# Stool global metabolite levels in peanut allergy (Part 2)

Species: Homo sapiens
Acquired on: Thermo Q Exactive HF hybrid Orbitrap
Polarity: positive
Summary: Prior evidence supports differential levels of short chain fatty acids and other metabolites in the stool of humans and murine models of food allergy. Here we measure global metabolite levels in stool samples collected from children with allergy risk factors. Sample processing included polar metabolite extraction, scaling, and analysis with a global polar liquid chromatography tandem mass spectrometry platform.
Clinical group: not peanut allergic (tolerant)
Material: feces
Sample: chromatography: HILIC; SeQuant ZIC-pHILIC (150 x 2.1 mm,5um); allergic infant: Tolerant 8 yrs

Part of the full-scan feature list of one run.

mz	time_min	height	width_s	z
256.2642	2.98	3.0e5	15	-
339.2523	2.98	2.9e5	22	-
339.2541	2.98	2.5e5	18	-
392.2532	2.98	2.1e5	17	-
121.1016	2.98	2.1e5	12	-
286.2388	2.98	1.8e5	12	-
316.1360	2.98	1.7e5	17	-
338.3180	2.98	1.7e5	13	-
121.0651	2.98	1.5e5	15	-
326.2119	2.98	1.4e5	10	-
249.1851	2.98	1.3e5	21	-
118.0655	2.98	1.2e5	28	-
149.0239	3.01	7.2e5	15	-
334.2957	3.01	5.2e5	13	1
105.0705	3.01	4.0e5	13	-
307.2644	3.01	2.6e5	18	-
236.1128	3.01	2.5e5	13	-
317.2689	3.01	2.5e5	15	-
284.1860	3.01	2.3e5	13	-
246.0986	3.01	2.1e5	13	-
143.1071	3.01	1.8e5	34	-
364.1413	3.01	1.3e5	11	-
119.0860	3.01	1.2e5	29	-
526.3121	3.01	1.2e5	17	-
450.3554	3.01	1.2e5	25	-
354.2660	3.01	1.1e5	17	-
313.2374	3.04	3.3e5	16	-
233.1540	3.04	1.8e5	20	-
210.1355	3.04	1.8e5	11	-
215.1580	3.04	1.5e5	12	-
246.1486	3.04	1.3e5	16	-
364.1443	3.04	1.2e5	9	-
270.1864	3.04	1.1e5	14	-
256.1701	3.08	5.5e5	14	1
524.3736	3.08	5.0e5	21	1
316.2121	3.08	4.9e5	13	-
358.2704	3.08	4.3e5	14	1
389.2687	3.08	3.8e5	16	1
218.0671	3.08	3.7e5	12	-
371.2578	3.08	2.5e5	16	-
